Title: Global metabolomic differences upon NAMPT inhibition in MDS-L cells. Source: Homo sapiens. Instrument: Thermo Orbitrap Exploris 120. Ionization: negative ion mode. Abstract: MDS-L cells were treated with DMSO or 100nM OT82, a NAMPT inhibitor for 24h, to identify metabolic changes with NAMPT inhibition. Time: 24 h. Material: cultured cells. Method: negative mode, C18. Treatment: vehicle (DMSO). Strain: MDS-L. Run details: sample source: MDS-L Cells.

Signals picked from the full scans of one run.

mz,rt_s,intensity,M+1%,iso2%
73.030,198,3.2e4,-,-
249.153,198,3.1e4,-,-
122.025,198,2.8e4,-,-
202.958,198,2.8e4,-,-
677.449,198,2.8e4,-,-
162.914,199,1.3e5,-,-
333.280,199,1.0e5,31,-
303.109,199,3.6e4,-,-
163.912,199,3.5e4,-,-
329.124,199,3.0e4,-,-
201.906,199,2.1e5,-,-
84.009,199,3.6e4,-,-
215.859,199,3.5e4,-,-
160.938,199,2.4e5,-,-
599.544,199,9.7e4,39,-
306.197,199,3.5e4,-,-
315.109,199,3.0e4,-,-
101.934,199,2.8e4,-,-
116.906,199,4.2e4,-,-
116.952,199,4.1e4,-,-
331.140,199,3.5e4,-,-
121.016,199,3.2e4,-,-
351.252,199,3.1e4,-,-
203.074,199,2.8e4,-,-
227.129,200,2.8e4,-,-
516.391,200,2.0e5,-,-
102.957,200,7.0e4,-,-
373.297,200,4.5e4,-,-
241.996,200,4.3e4,-,-
116.963,200,3.3e4,-,-
219.852,200,2.8e4,-,-
729.265,200,2.8e4,-,-
176.884,200,6.2e4,-,-
122.976,200,5.6e4,-,-
116.964,200,5.3e4,-,-
679.546,200,4.1e4,-,-
73.030,200,3.3e4,-,-
453.271,200,3.2e4,-,-
145.039,200,3.1e4,-,-
113.024,200,3.0e4,-,-
82.029,200,3.0e4,-,-
687.578,201,3.4e4,-,-
367.270,201,4.4e4,-,-
155.071,201,3.4e4,-,-
227.015,201,4.1e4,-,-
425.258,201,3.6e4,-,-
199.851,201,3.6e4,-,-
99.926,202,3.6e5,-,-
213.150,202,7.7e4,-,-
371.138,202,3.1e4,-,-
116.953,202,2.8e4,-,-
94.981,202,1.6e5,-,-
174.887,202,1.5e5,-,-
129.976,202,5.5e4,-,-
210.044,202,3.7e4,-,-
83.050,202,3.3e4,-,-
87.009,202,2.0e5,-,-
143.991,202,1.3e5,-,-
116.972,202,9.6e4,-,-
212.911,202,4.4e4,-,-
877.509,202,3.9e4,-,-
513.365,202,3.2e4,-,-
239.093,202,3.0e4,-,-
95.025,202,2.9e4,-,-
112.015,202,2.7e4,-,-
597.368,202,4.7e4,-,-
96.009,202,4.2e4,-,-
75.009,202,3.3e4,-,-
155.035,202,2.9e4,-,-
116.907,203,3.6e4,-,-
221.067,203,3.5e4,-,-
99.926,203,3.5e5,-,-
158.912,203,4.6e4,-,-
315.145,203,3.8e4,-,-
189.077,203,3.6e4,-,-
128.942,203,3.4e4,-,-
275.114,203,3.1e4,-,-
134.047,203,3.0e4,-,-
68.996,203,3.0e5,-,-
295.264,203,1.7e5,32,-
116.913,203,5.3e4,-,-
202.970,203,4.3e4,-,-
345.155,203,3.7e4,-,-
317.779,203,3.7e4,-,-
379.252,203,3.1e4,-,-
79.018,203,2.9e4,-,-
671.298,203,2.8e4,-,-
116.972,204,1.2e5,-,-
180.034,204,1.1e5,-,-
184.916,204,4.3e4,-,-
156.997,204,4.2e4,-,-
297.244,204,4.0e4,-,-
253.217,204,3.5e4,-,-
116.904,204,3.4e4,-,-
258.845,204,3.0e4,-,-
181.014,204,3.0e4,-,-
249.153,204,2.9e4,-,-
248.973,204,4.7e4,-,-
202.906,204,3.7e4,-,-
289.129,204,3.7e4,-,-
